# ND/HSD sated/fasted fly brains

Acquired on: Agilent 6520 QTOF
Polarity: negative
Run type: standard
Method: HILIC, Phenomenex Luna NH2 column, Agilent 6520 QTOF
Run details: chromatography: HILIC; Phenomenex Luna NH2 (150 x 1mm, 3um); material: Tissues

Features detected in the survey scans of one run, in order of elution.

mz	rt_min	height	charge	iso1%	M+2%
352.859	0.14	8.8e2	-	-	-
174.061	0.14	5.6e2	-	-	-
285.048	0.18	9.8e2	-	-	-
168.961	0.24	7.7e2	-	-	-
330.912	0.24	7.4e2	-	-	-
310.899	0.33	1.3e3	-	-	-
285.044	0.33	1.2e3	-	-	-
233.041	0.33	9.2e2	-	-	-
293.890	0.38	5.8e2	-	-	-
235.181	0.41	8.9e2	-	-	-
294.888	0.41	6.8e2	-	-	-
259.923	0.41	5.9e2	-	-	-
435.083	0.43	1.0e3	-	-	-
152.931	0.43	7.7e2	-	-	-
370.869	0.44	8.1e2	-	-	-
205.160	0.44	6.7e2	-	-	-
352.858	0.46	9.2e2	-	-	-
134.974	0.48	7.1e2	-	-	-
457.834	0.49	5.5e2	-	-	-
473.848	0.49	5.4e2	-	-	-
196.903	0.53	7.1e2	-	-	-
265.148	0.53	6.6e2	-	-	-
314.900	0.54	5.7e2	-	-	-
235.183	0.59	6.0e2	-	-	-
440.870	0.59	5.7e2	-	-	-
114.925	0.61	9.8e2	-	-	-
311.905	0.61	5.8e2	-	-	-
254.907	0.66	9.0e2	-	-	-
138.941	0.66	8.0e2	-	-	-
250.146	0.66	5.4e2	-	-	-
235.179	0.68	7.0e2	-	-	-
260.917	0.71	5.7e2	-	-	-
358.879	0.74	9.3e2	-	-	-
212.911	0.74	7.2e2	-	-	-
456.835	0.76	7.4e2	-	-	-
205.162	0.76	6.1e2	-	-	-
198.958	0.78	6.6e2	-	-	-
256.236	0.78	5.6e2	-	-	-
352.858	0.79	8.2e2	-	-	-
414.870	0.79	7.5e2	-	-	-
352.855	0.81	1.0e3	-	-	-
152.932	0.81	7.2e2	-	-	-
259.920	0.81	6.4e2	-	-	-
370.867	0.81	5.6e2	-	-	-
174.059	0.83	5.4e2	-	-	-
234.922	0.84	1.3e3	-	-	-
265.149	0.84	6.6e2	-	-	-
1015.986	0.86	9.4e2	-	-	-
177.040	0.86	8.9e2	-	-	-
235.182	0.86	8.7e2	-	-	-
293.892	0.86	7.5e2	-	-	-
94.981	0.86	6.7e2	-	-	-
356.991	0.86	6.4e2	-	-	-
386.817	0.88	5.8e2	-	-	-
281.248	0.94	5.6e2	-	-	-
253.019	0.96	9.9e2	-	-	-
196.904	0.96	5.8e2	-	-	-
120.038	0.98	1.3e3	-	-	-
259.917	0.98	5.8e2	-	-	-
272.883	0.99	6.1e2	-	-	-
311.901	1.01	6.2e2	-	-	-
440.869	1.01	6.0e2	-	-	-
388.815	1.01	5.7e2	-	-	-
312.906	1.03	1.2e3	-	-	-
285.044	1.08	9.7e2	-	-	-
198.952	1.08	5.7e2	-	-	-
192.903	1.11	1.4e3	-	-	-
272.878	1.11	6.2e2	-	-	-
260.919	1.11	5.8e2	-	-	-
129.091	1.13	8.3e2	-	-	-
257.923	1.13	8.0e2	-	-	-
330.914	1.16	6.9e2	-	-	-
138.019	1.16	6.5e2	-	-	-
293.893	1.16	5.9e2	-	-	-
605.992	1.18	5.6e2	-	-	-
119.976	1.18	5.4e2	-	-	-
150.937	1.19	6.0e2	-	-	-
265.146	1.21	8.5e2	-	-	-
135.970	1.21	7.8e2	-	-	-
314.903	1.21	5.3e2	-	-	-
293.889	1.24	5.6e2	-	-	-
310.902	1.26	9.6e2	-	-	-
534.807	1.26	7.5e2	-	-	-
209.067	1.26	7.2e2	-	-	-
152.933	1.26	6.8e2	-	-	-
285.046	1.28	1.3e3	-	-	-
214.912	1.28	8.9e2	-	-	-
227.200	1.29	8.2e2	-	-	-
475.841	1.29	6.7e2	-	-	-
233.155	1.29	5.3e2	-	-	-
150.934	1.31	9.9e2	-	-	-
456.831	1.33	7.2e2	-	-	-
414.870	1.34	6.8e2	-	-	-
152.936	1.34	5.6e2	-	-	-
253.021	1.36	9.9e2	-	-	-
274.882	1.38	6.6e2	-	-	-
412.824	1.38	5.4e2	-	-	-
435.085	1.41	9.5e2	-	-	-
98.954	1.41	9.2e2	-	-	-
150.938	1.41	8.3e2	-	-	-
